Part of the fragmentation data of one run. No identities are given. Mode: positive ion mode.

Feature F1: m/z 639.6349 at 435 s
639.6391/100; 88.1141/27; 534.5339/22; 622.2974/10; 552.5333/10; 264.2654/8; 622.3972/7; 622.3246/7; 510.1944/5; 516.5131/4

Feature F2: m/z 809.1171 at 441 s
749.5643/100; 625.5712/74; 809.1148/58; 750.5681/57; 748.5593/42; 624.5688/30; 626.5767/25; 751.5214/23; 184.0724/22; 627.5317/14

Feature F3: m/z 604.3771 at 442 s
335.1746/100; 279.1137/88; 271.2096/56; 549.2479/46; 223.0556/33; 215.1423/20; 241.1943/18; 399.1440/14; 213.1656/13; 493.1965/11

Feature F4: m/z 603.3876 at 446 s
264.2699/100; 282.2701/36; 253.2748/34; 265.2723/26; 586.3817/26; 369.3526/21; 283.2812/18; 88.1125/10

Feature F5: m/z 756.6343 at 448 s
738.6242/100; 756.6269/69; 576.5714/44; 264.2688/24; 615.5665/22; 558.5602/12; 594.5794/7; 560.5757/3; 282.2789/2; 236.2382/2

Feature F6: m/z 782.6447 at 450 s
764.6390/100; 602.5853/43; 184.0723/30; 264.2696/20; 641.5808/13; 584.5757/11; 620.5986/6; 723.4899/5; 599.4982/3; 572.5771/2

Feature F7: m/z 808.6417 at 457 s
790.6537/100; 628.6009/49; 610.5917/13; 749.5065/12; 264.2665/12; 625.5136/11; 184.0736/8; 262.2534/7; 646.6124/7; 667.5942/5

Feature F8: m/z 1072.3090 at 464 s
1072.3047/100; 445.1221/11; 371.0991/10; 355.0667/8; 1037.2524/8; 429.0837/7; 1037.2939/5; 341.0213/4; 281.0508/3; 799.1789/2

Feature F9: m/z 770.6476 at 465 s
770.6420/100; 752.6329/81; 590.5851/29; 250.2524/12; 572.5764/9; 184.0717/7; 608.6028/5; 268.2666/2

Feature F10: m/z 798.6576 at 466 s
787.6626/100; 184.0729/31; 750.5786/19; 788.6743/14; 391.2813/9; 626.5888/8; 780.6627/4; 751.5637/3

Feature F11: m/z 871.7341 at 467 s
813.6835/100; 871.7354/25; 184.0733/13; 811.6519/2

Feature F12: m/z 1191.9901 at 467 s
787.6652/100; 1191.9753/87; 809.6501/85; 788.6711/27; 835.6687/19; 184.0721/14; 810.6671/11; 836.6672/10; 814.6885/6; 810.6243/6

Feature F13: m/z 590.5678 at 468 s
590.5685/100; 195.1226/18; 573.3915/4; 133.0859/4; 377.3263/3; 391.3424/2; 310.3122/2; 89.0597/2; 177.1110/1; 573.4302/1

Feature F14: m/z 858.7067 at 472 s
800.6471/100; 184.0722/8; 696.6429/8; 678.6321/3

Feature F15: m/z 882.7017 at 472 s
824.6545/100; 184.0714/6; 822.5402/4; 824.5603/4; 822.5578/3; 795.6378/3; 820.5464/3; 822.6124/2; 823.5763/2; 603.5286/2

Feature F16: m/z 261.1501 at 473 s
140.0045/100; 98.9720/70; 225.1700/41; 208.1666/39; 201.0253/29; 160.1067/26; 140.9807/24; 158.9987/17; 59.0630/10; 160.0406/9

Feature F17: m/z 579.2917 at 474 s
301.1405/100; 579.2867/24

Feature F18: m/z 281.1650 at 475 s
151.0281/100; 150.0269/74; 149.0235/53; 281.1669/22; 207.0910/16; 206.0874/8; 122.0338/4; 121.0275/3; 205.0844/3; 123.0318/3

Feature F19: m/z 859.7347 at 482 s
801.6766/100; 184.0731/12; 832.6727/4

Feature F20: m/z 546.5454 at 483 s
546.5478/100; 151.0958/35; 529.3690/7; 347.3089/6; 89.0599/6; 333.2959/5; 529.3909/4; 133.0869/3; 428.3631/2; 488.4060/2

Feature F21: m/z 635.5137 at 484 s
635.5111/100; 488.4240/22; 487.4088/18; 428.3553/14; 545.4618/9; 503.4081/8; 546.4700/8; 59.0623/6; 428.3753/6; 431.3546/5

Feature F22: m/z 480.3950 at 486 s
480.3940/100; 88.1127/84; 89.1150/28; 167.9887/10; 297.0783/6; 90.1223/3; 463.3843/3; 445.3670/3; 420.3308/3; 201.0714/2

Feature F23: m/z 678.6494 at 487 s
678.6444/100; 580.5389/11; 59.0626/7; 618.1832/6; 661.4388/6; 602.5818/3; 88.1143/2; 661.4873/2; 661.6426/2; 369.3569/1

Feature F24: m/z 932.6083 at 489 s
932.6026/100; 219.1734/23; 876.5527/19; 255.1395/12; 820.4816/10; 311.1996/7; 764.4255/6; 850.6441/4; 874.6507/3; 199.0704/3

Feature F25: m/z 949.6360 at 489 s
949.6433/100; 219.1749/17; 932.6174/15; 876.5519/15; 820.4951/9; 311.2010/7; 255.1389/6; 764.4244/4; 199.0733/2; 714.4298/1

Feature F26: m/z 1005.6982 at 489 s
1005.7040/100; 932.6145/17; 876.5438/10; 311.1989/10; 219.1741/6; 820.4869/6; 255.1371/6; 988.6890/3; 367.2653/2; 764.4202/2

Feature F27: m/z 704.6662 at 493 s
704.6636/100; 370.3551/13; 369.3476/9; 59.0630/6; 335.2303/5; 687.5445/4; 336.2247/3; 184.0665/2; 262.2557/2; 318.2205/2

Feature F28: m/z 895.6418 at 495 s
895.6399/100; 837.6768/44; 778.6042/10; 654.6109/4; 617.1673/1

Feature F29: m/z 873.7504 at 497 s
815.6977/100; 184.0723/11; 786.5998/11; 813.5397/3

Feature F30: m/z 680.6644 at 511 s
680.6652/100; 663.4532/24; 59.0633/19; 607.3886/6; 604.6013/5; 551.3282/4; 495.2634/4; 622.6151/1; 264.2707/1; 662.6439/1

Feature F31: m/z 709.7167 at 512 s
709.7163/100; 88.1133/28; 604.6005/18; 622.6115/8; 264.2680/3; 586.5911/1

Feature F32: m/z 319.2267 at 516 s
319.2231/100; 301.2154/75; 283.2041/15; 189.1615/10; 169.1001/9; 145.0979/8; 265.1938/8; 185.1306/7; 217.1609/7; 171.1167/6

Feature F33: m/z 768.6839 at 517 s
768.6836/100; 88.1133/11; 282.2784/9; 389.3045/7; 579.5444/3; 627.5231/3; 467.3766/2; 751.4324/2; 579.5176/1; 495.4113/1

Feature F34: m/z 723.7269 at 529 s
370.3555/100; 369.3523/79; 688.5718/16; 706.5844/8; 355.1877/5; 319.2260/4; 301.2165/4; 337.2384/3; 706.5025/3; 302.2203/3

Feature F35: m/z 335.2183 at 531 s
335.2216/100; 317.2122/51; 149.0255/47; 299.2114/46; 317.2578/40; 183.1131/32; 131.0880/26; 187.1378/21; 298.9249/17; 169.1247/16

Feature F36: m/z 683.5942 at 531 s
683.5973/100; 427.3589/27; 445.3717/19; 665.6605/10; 165.0915/5; 666.4542/5; 522.4608/4; 384.3171/3; 647.6458/3; 579.5389/2

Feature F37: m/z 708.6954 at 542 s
708.6908/100; 59.0632/6; 632.6309/3; 88.1136/2; 430.2389/1; 385.3377/1; 429.2466/1; 593.5176/1; 369.3387/1; 368.3368/1

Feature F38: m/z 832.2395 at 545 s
832.2383/100; 355.0687/17; 773.5057/5; 281.0500/5; 649.5138/4; 503.1060/3; 429.0883/3; 221.0832/3; 415.0358/2; 341.0172/2

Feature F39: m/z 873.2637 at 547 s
873.2620/100; 786.6031/80; 184.0734/10; 268.9775/6; 59.0628/5; 771.2463/3; 815.6184/3; 813.0886/2; 813.5091/2

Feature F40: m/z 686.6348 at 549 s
686.6385/100; 391.2837/29; 279.1587/10; 149.0226/8; 469.4154/3; 468.4127/2; 205.0856/2; 167.0324/2; 441.3855/2; 440.3827/2

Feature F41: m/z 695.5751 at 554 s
695.5738/100; 580.5358/55; 369.3509/43; 327.2336/6; 161.1315/1; 367.3373/1; 147.1155/1

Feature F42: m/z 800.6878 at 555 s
88.1132/100; 393.2921/77; 184.0745/72; 392.2920/71; 391.2842/71; 680.6016/53; 680.6296/53; 392.2726/48; 782.7309/47; 740.6376/41

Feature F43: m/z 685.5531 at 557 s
685.5594/100; 369.3509/29; 317.2086/13; 468.4082/11; 371.3606/7; 440.3786/7; 680.6218/7; 370.3559/6; 412.3511/6; 384.3191/6

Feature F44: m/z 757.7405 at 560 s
757.7472/100; 697.5877/85; 337.2397/30; 100.1124/25; 338.2468/20; 367.2433/5; 184.0732/5; 696.5577/5; 429.1048/4; 398.2951/3

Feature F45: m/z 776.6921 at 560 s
640.6278/100; 675.6552/45; 759.7368/30; 88.1136/25; 716.5851/15; 119.0279/9; 759.6917/9; 360.3492/8; 716.4556/7; 680.6219/6

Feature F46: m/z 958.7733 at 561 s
680.6198/100; 958.7697/37; 301.1409/26

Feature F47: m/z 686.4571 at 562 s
391.2830/100; 279.1590/38; 149.0235/26; 686.4521/21; 167.0339/7; 205.0867/7; 261.1478/3; 113.1320/3; 408.3136/3

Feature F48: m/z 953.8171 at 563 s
640.6281/100; 675.6653/49; 279.1595/33; 894.3832/9; 360.3499/8; 205.0854/8; 846.5391/7; 893.5476/6; 846.5589/6; 864.5637/5

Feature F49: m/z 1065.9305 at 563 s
1048.8616/100; 391.2826/98; 1065.9279/82; 640.6317/54; 675.6658/44; 641.5850/34; 310.3118/24; 149.0217/6; 658.6311/6; 408.3083/6

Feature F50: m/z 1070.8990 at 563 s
1070.8888/100; 680.6175/56; 413.2664/50; 663.4575/4; 184.0748/1

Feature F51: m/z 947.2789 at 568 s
947.2852/100; 887.5979/5; 59.0630/3; 503.3690/2; 805.5822/1; 880.4832/1; 887.3829/1; 709.5455/1; 841.4151/1; 887.5484/1

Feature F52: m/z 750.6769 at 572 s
750.6747/100; 88.1128/18; 748.2787/1; 688.8217/1

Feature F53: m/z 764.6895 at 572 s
764.6861/100; 579.5362/41; 102.1273/20; 617.1690/7; 413.2635/5; 663.4480/4; 369.3549/2; 616.1928/2; 746.5529/2; 184.0777/1

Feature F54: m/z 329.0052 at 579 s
329.0014/100; 98.9845/64; 174.9923/45; 250.9973/37; 312.2490/25; 252.9962/24; 186.1130/16; 176.9901/14; 88.1126/14; 312.3171/14

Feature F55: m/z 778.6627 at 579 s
778.6550/100; 743.6187/98; 473.3274/22; 221.0479/13; 761.6317/12; 725.6127/11; 491.3401/6; 489.3261/5; 731.5893/5; 237.0391/5

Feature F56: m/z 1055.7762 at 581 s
995.6968/100; 997.7249/55; 973.7277/33; 921.6872/25; 997.8693/23; 373.2014/17; 973.6830/15; 995.5424/12; 970.6736/11; 709.4855/11

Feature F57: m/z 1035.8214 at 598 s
1035.8115/100; 950.7310/18; 975.7170/5; 59.0625/3; 991.7373/2; 977.7245/1; 953.7148/1; 1032.5135/1

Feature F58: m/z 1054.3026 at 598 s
1054.2961/100; 355.0692/8; 184.0735/6; 429.0873/6; 503.1079/4; 281.0520/4; 221.0854/2; 1037.2628/2; 341.0165/1; 185.0772/1

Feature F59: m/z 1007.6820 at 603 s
925.7225/100; 949.7219/29; 649.5142/2

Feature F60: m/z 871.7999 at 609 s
576.5057/100; 854.7308/80; 598.4904/78; 575.5018/58; 574.4901/52; 597.4874/37; 573.4866/30; 578.5216/25; 550.4892/22; 600.5040/16

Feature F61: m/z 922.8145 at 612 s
905.7582/100; 601.5181/100; 625.5182/82; 575.5028/73; 649.5187/63; 623.5030/50; 599.5031/25; 577.5111/20; 576.5068/19; 651.5331/16

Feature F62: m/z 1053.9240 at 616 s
1053.9255/100; 184.0733/9; 685.4832/3; 663.4964/3; 687.4931/2; 877.7164/2; 769.6597/2; 355.0739/1; 711.4677/1; 1002.8158/1

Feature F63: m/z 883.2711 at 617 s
883.2755/100; 579.8208/14; 578.8193/12; 580.8339/10; 611.8724/8; 610.8672/5; 612.8801/5; 782.5597/2; 612.9038/2; 610.8850/2

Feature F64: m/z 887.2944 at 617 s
887.2928/100; 582.8391/27; 581.8321/16; 614.8950/14; 613.8872/7; 868.8405/5; 786.5977/5; 868.8057/3; 869.8354/2; 564.5068/2

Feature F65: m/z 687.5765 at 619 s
392.2878/100; 391.2854/66; 279.1592/45; 149.0233/34; 280.1596/26; 370.3557/19; 369.3513/16; 205.0870/12; 167.0351/11; 150.0269/7

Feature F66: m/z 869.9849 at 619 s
573.5031/100; 812.5939/82; 782.5979/63; 597.4977/63; 782.5452/62; 853.7318/56; 573.4819/38; 784.5956/36; 589.5878/35; 603.5288/32

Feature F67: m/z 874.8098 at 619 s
577.5110/100; 601.5101/94; 576.5067/84; 857.7508/84; 600.5071/77; 575.4982/59; 579.5249/54; 578.5218/52; 574.4911/31; 599.5018/23

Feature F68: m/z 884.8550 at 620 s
866.8270/100; 563.4999/43; 577.5173/18; 586.5928/17; 867.7445/13; 264.2694/13; 611.5075/13; 575.5005/10; 604.6088/9; 585.4906/8

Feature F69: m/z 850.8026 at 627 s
577.5095/100; 576.5066/86; 553.5100/37; 552.5065/35; 575.5018/25; 551.4975/22; 579.5230/17; 578.5208/16; 550.4902/13; 549.4907/4

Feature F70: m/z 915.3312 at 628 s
915.3311/100; 611.8775/68; 610.8710/66; 612.8836/54; 613.8906/29; 609.8672/12; 614.8940/5; 912.4141/2

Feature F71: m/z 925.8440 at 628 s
604.5371/100; 603.5340/64; 908.7767/62; 626.5215/51; 625.5189/27; 578.5207/19; 652.5363/18; 624.5084/15; 628.5359/14; 577.5193/12

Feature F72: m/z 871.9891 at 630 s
575.4999/100; 599.5082/51; 369.3488/43; 784.5850/38; 855.7413/36; 854.7478/20; 576.4826/19; 574.4767/18; 599.4832/18; 601.5114/15

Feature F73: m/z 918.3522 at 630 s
918.3488/100; 613.8892/93; 612.8835/35; 614.8971/35; 611.9011/6; 615.8941/6; 915.4183/5; 615.5170/2

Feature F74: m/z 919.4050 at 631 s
614.8940/100; 613.8904/79; 615.9011/18; 612.8862/12; 916.4217/4

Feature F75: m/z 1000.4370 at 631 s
1000.4329/100; 102.1281/14; 655.5652/5; 679.5675/3; 983.8036/2; 627.5289/2; 653.5402/2; 614.8939/1; 613.8958/1; 699.5315/1

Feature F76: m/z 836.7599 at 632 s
836.7680/100; 563.5016/37; 577.5169/16; 537.4839/16; 551.5038/8; 549.4877/4; 565.5201/3; 535.4768/2; 719.5801/1; 239.2317/1

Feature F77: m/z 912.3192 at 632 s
912.3135/100; 608.8589/20; 609.8660/18; 607.8530/17; 610.8716/14; 591.5338/10; 611.8785/10; 612.8807/6; 894.8594/4; 613.8884/3

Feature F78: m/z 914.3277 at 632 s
914.3255/100; 610.8732/31; 609.8659/28; 611.8791/24; 612.8854/14; 613.8923/6; 608.8549/2; 592.5374/1; 614.8914/1

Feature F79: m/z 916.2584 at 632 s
611.8786/100; 612.8854/93; 613.8911/41; 610.8705/13; 614.8937/5; 913.4130/2

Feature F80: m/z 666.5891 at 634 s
370.3551/100; 371.3584/62; 369.3510/43; 162.1377/2

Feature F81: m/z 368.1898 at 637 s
88.1135/100; 89.1168/43; 323.3088/11; 351.2399/7; 145.1055/5; 233.2255/5; 90.1211/4; 163.1528/4; 215.1750/4; 102.0912/3

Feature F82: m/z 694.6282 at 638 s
579.5338/100; 371.3581/75; 694.6300/62; 372.3611/56; 370.3542/49; 373.3655/15; 369.3499/12; 677.6157/2

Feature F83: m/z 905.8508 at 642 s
606.5440/100; 605.5397/100; 604.5308/76; 603.5229/44; 607.5540/37; 608.5555/30; 888.7952/24; 631.5574/21; 632.5599/19; 602.5233/15

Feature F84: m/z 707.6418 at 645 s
707.6437/100; 385.3736/18; 384.3694/15; 59.0631/14; 386.3734/10; 369.3524/5; 383.3663/5; 591.5013/2; 690.5956/1; 630.5416/1

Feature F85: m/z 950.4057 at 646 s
950.4088/100; 645.9450/37; 613.8915/16; 644.9395/2; 646.9512/2; 301.1391/1; 612.8936/1; 614.8956/1

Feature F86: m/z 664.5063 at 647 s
369.3506/100; 629.5420/17; 647.6611/11; 647.5389/10; 552.3355/8; 608.3854/8; 647.5721/8; 629.5231/8; 608.4219/6; 377.2509/6

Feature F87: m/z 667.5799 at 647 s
370.3547/100; 369.3508/82; 161.1322/5; 147.1168/4; 243.2106/4; 135.1166/3; 175.1479/3; 244.2144/3; 233.2265/3; 259.2421/2

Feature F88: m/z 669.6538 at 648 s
371.3586/100; 370.3554/80; 372.3619/47; 369.3511/24; 161.1315/2

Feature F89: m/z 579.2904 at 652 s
301.1411/100; 579.2957/18

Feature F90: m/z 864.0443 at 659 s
564.5423/100; 563.5382/46; 846.7980/17; 590.5568/13; 604.5380/11; 566.5643/10; 565.5590/6; 589.5562/5; 603.5322/4; 562.5339/2

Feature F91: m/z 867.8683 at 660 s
580.5370/100; 579.5332/76; 865.0452/4; 253.2526/4; 578.6888/3

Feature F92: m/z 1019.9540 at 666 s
1019.9480/100; 937.8189/36; 369.3506/30; 737.6951/3; 651.6071/1; 560.4086/1; 949.6819/1; 827.6362/1; 600.4443/1; 731.6547/1

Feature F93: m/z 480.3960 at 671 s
480.3952/100; 88.1125/88; 89.1163/35; 167.9925/23; 462.2411/7; 463.3910/6; 462.2657/5; 372.9727/3; 463.3697/2

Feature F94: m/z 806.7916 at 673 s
806.7937/100; 535.5461/61; 533.5286/37; 184.0733/30; 507.5156/9; 561.5439/5; 561.5660/5; 747.4909/4; 789.7979/3; 623.4886/3

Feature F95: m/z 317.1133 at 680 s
317.1153/100; 256.9658/7; 282.2537/4; 128.9524/4; 102.0909/3; 300.2836/3; 258.2452/3; 88.1102/2; 300.1320/1; 105.0268/1

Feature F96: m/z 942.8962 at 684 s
645.6156/100; 369.3522/69; 925.8628/64; 647.6306/40; 643.5964/27; 619.6031/23; 641.5797/20; 599.5086/13; 643.6210/12; 669.6307/11

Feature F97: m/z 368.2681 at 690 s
88.1128/100; 368.2704/62; 89.1159/45; 90.1198/7; 266.9813/5; 199.9668/4; 351.2391/3; 323.3178/2

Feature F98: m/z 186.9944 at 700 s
104.9915/100; 186.9940/52; 169.9655/15; 127.9544/11; 145.0961/6; 145.9633/4; 88.0210/4; 88.1106/3; 169.0834/3; 123.0786/2

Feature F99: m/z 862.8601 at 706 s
862.8582/100; 563.5718/49; 561.5602/21; 589.5894/20; 591.6032/8; 535.5438/4; 845.8338/3; 533.5284/3; 780.5485/2; 505.5014/1

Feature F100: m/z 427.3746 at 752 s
383.1825/100; 105.0294/71; 427.3787/65; 344.9850/40; 185.1135/38; 149.0174/32; 341.1357/29; 262.9785/16; 315.2585/12; 62.9846/9

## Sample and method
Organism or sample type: Mus musculus
Study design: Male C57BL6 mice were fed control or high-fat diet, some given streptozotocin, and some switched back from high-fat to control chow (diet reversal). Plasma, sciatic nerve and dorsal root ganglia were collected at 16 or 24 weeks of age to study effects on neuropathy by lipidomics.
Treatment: high-fat diet
Time: 16 weeks of age
Strain: C57BL/6
Material: plasma
Title: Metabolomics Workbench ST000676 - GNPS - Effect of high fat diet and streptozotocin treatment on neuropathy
